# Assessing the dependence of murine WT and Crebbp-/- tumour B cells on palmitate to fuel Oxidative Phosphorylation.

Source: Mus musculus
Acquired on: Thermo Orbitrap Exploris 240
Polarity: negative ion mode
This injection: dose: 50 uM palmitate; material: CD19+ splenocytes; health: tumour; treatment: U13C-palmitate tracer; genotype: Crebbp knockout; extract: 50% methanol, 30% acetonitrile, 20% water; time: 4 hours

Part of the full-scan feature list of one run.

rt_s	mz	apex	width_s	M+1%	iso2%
80	854.592	4.6e5	20	-	-
80	777.563	3.0e5	16	-	-
80	371.280	2.3e5	10	-	-
80	712.578	2.2e5	14	-	-
80	311.099	2.1e5	10	-	-
80	830.591	1.8e5	19	59	-
80	91.175	1.6e5	7	-	-
80	339.327	1.6e5	15	-	-
80	226.929	1.4e5	16	-	-
80	372.275	1.4e5	16	-	-
80	258.240	1.2e5	15	-	-
80	298.047	1.2e5	15	-	-
80	806.555	1.2e5	22	-	-
80	283.331	1.1e5	16	-	-
80	401.327	1.0e5	13	-	-
80	671.143	8.7e4	9	-	-
80	698.558	8.6e4	12	-	-
81	297.244	5.3e5	12	21	-
81	753.564	3.5e5	22	-	-
81	852.575	3.0e5	12	-	-
81	373.260	2.3e5	11	-	-
81	373.296	2.2e5	7	-	-
81	860.624	2.1e5	13	-	-
81	373.277	2.1e5	14	-	-
81	726.545	2.0e5	20	-	-
81	390.286	2.0e5	14	-	-
81	805.579	1.8e5	17	-	-
81	429.374	1.8e5	14	-	-
81	373.045	1.6e5	14	-	-
81	857.607	1.4e5	16	-	-
81	740.610	1.4e5	6	-	-
81	221.155	1.2e5	16	-	-
81	613.541	1.2e5	7	-	-
81	447.134	1.2e5	7	-	-
81	854.685	1.0e5	17	-	-
81	258.243	9.4e4	9	-	-
82	714.508	7.0e5	21	-	-
82	685.543	6.3e5	13	45	-
82	375.312	6.2e5	16	31	-
82	687.578	6.2e5	12	43	-
82	836.625	5.8e5	20	36	-
82	70.816	5.7e5	16	-	-
82	724.530	5.2e5	18	-	-
82	716.524	4.8e5	21	52	-
82	389.291	4.5e5	14	-	-
82	659.547	4.3e5	10	38	-
82	816.539	4.1e5	13	-	-
82	741.606	3.4e5	14	-	-
82	778.577	3.1e5	26	75	-
82	253.218	2.7e5	17	-	-
82	315.254	2.6e5	8	-	-
82	280.127	2.1e5	10	-	-
82	328.156	1.8e5	26	-	-
82	297.280	1.6e5	21	-	-
82	239.129	1.5e5	11	-	-
82	795.668	1.5e5	19	-	-
82	552.273	1.5e5	12	-	-
82	70.816	1.4e5	17	-	-
82	779.563	1.3e5	15	-	-
82	673.481	1.3e5	20	-	-
82	796.625	1.2e5	10	-	-
82	224.028	1.2e5	14	-	-
82	825.659	1.1e5	16	-	-
82	729.563	1.1e5	12	-	-
82	71.067	1.1e5	9	-	-
82	767.602	1.1e5	11	-	-
82	219.103	1.0e5	9	-	-
82	769.617	9.9e4	10	-	-
82	355.168	8.9e4	9	-	-
82	699.497	8.8e4	18	-	-
82	697.271	8.7e4	4	-	-
83	171.139	4.3e5	10	-	-
83	795.558	4.1e5	18	-	-
83	810.609	3.9e5	18	-	-
83	855.595	3.3e5	17	49	-
83	828.576	3.2e5	19	55	-
83	385.179	2.5e5	9	-	-
83	715.610	2.4e5	13	58	-
83	702.545	2.3e5	21	55	-
83	599.320	1.9e5	7	-	-
83	145.051	1.8e5	16	-	-
83	240.059	1.6e5	10	-	-
83	375.275	1.5e5	15	-	-
83	688.492	1.5e5	19	-	-
83	384.312	1.0e5	11	-	-
83	287.223	8.3e4	8	-	-
83	155.108	8.1e4	14	-	-
83	834.586	7.9e4	9	-	-
83	283.032	7.7e4	7	-	-
84	696.567	7.5e5	15	26	-
84	742.540	7.2e5	23	-	-
84	283.275	6.3e5	9	-	-
84	223.028	4.9e5	18	-	-
84	826.663	4.8e5	19	-	-
84	312.299	4.2e5	15	-	-
84	365.246	3.6e5	14	26	-
84	401.291	2.7e5	13	-	-
84	666.536	2.6e5	12	-	-
84	401.308	1.9e5	16	-	-
84	307.166	1.6e5	27	-	-
84	431.338	1.4e5	14	-	-
84	669.540	1.4e5	5	-	-
84	169.123	1.2e5	16	-	-
84	880.605	1.0e5	16	-	-
84	313.239	9.9e4	15	-	-
84	162.982	8.8e4	10	-	-
85	395.275	3.4e5	14	-	-
85	233.155	2.5e5	12	-	-
85	884.625	1.8e5	16	-	-
85	400.307	1.4e5	16	-	-
85	853.580	1.3e5	17	-	-
85	242.221	1.3e5	21	-	-
85	841.543	1.3e5	19	-	-
85	698.513	1.2e5	18	-	-
85	481.313	1.1e5	9	-	-
85	211.134	1.1e5	10	-	-
85	300.026	1.0e5	11	-	-
85	141.092	9.8e4	16	-	-
85	71.067	9.5e4	8	-	-
86	794.555	7.7e5	18	-	-
86	822.577	6.6e5	20	-	-
86	694.568	4.3e5	14	-	-
86	804.576	3.5e5	18	-	-
86	403.306	3.1e5	16	33	-
86	817.543	2.0e5	16	-	-
86	835.615	1.6e5	14	-	-
86	888.647	1.6e5	16	-	-
86	418.317	1.4e5	18	-	-
86	461.160	1.0e5	11	-	-
86	223.134	8.4e4	11	-	-
86	390.294	7.9e4	5	-	-
86	93.842	7.1e4	13	-	-
87	722.599	2.8e5	9	-	-
87	348.284	2.4e5	15	-	-
87	367.243	1.7e5	11	-	-
87	700.529	1.6e5	22	-	-
87	468.239	1.4e5	13	-	-
87	874.673	1.3e5	16	-	-
87	849.604	1.2e5	18	-	-
87	770.621	1.2e5	21	-	-
87	524.278	1.1e5	7	-	-
87	437.287	9.5e4	7	-	-
87	247.137	9.3e4	11	-	-
87	463.283	6.5e4	9	-	-
88	763.560	7.3e5	15	48	-
88	482.254	4.8e5	13	42	-
88	570.341	4.7e5	9	30	-
88	668.536	3.5e5	16	-	-
88	871.654	2.1e5	16	59	-
88	167.038	1.9e5	7	-	-
88	728.560	1.7e5	22	-	-
88	255.216	1.6e5	7	-	-
88	886.640	1.5e5	21	-	-
88	149.010	1.5e5	7	-	-
88	779.615	1.3e5	15	-	-
88	438.271	1.3e5	11	-	-
88	113.024	1.0e5	22	-	-
88	91.287	7.2e4	17	-	-
89	480.310	4.6e5	12	-	-
89	452.278	4.2e5	8	-	-
89	464.315	2.3e5	12	-	-
89	394.281	2.2e5	15	-	-
89	438.299	1.8e5	8	-	-
89	435.252	1.5e5	6	-	-
89	481.246	1.5e5	14	-	-
89	838.631	1.0e5	10	-	-
89	833.609	9.9e4	11	-	-
89	807.560	8.1e4	7	-	-
89	210.012	7.3e4	28	-	-
90	582.341	6.6e5	9	28	-
90	242.176	4.9e5	5	-	-
90	436.283	2.7e5	9	-	-
90	185.118	2.0e5	11	-	-
90	896.602	1.1e5	10	-	-
90	208.098	1.0e5	16	-	-
90	257.176	7.7e4	8	-	-
90	457.298	7.1e4	11	-	-
90	409.236	6.1e5	7	32	-
90	437.267	3.7e5	13	-	-
90	143.108	2.7e5	8	-	-
90	873.670	2.3e5	13	-	-
90	542.310	1.3e5	6	-	-
90	478.294	1.2e5	8	-	-
90	460.328	1.2e5	9	-	-
90	129.092	9.6e4	20	-	-
90	201.123	8.6e4	6	-	-
90	167.108	7.7e4	13	-	-
90	189.140	7.5e4	12	-	-
91	542.346	3.1e5	7	-	-
91	386.182	1.9e5	16	-	-
91	572.379	1.9e5	10	-	-
91	568.362	1.4e5	8	-	-
91	165.058	1.4e5	27	-	-
91	127.040	8.7e4	11	-	-
91	189.132	8.5e4	7	-	-
92	283.277	1.7e5	6	-	-
92	239.112	1.1e5	7	-	-
92	283.032	7.7e4	7	-	-
92	260.129	7.5e4	8	-	-
93	269.103	2.0e5	7	-	-
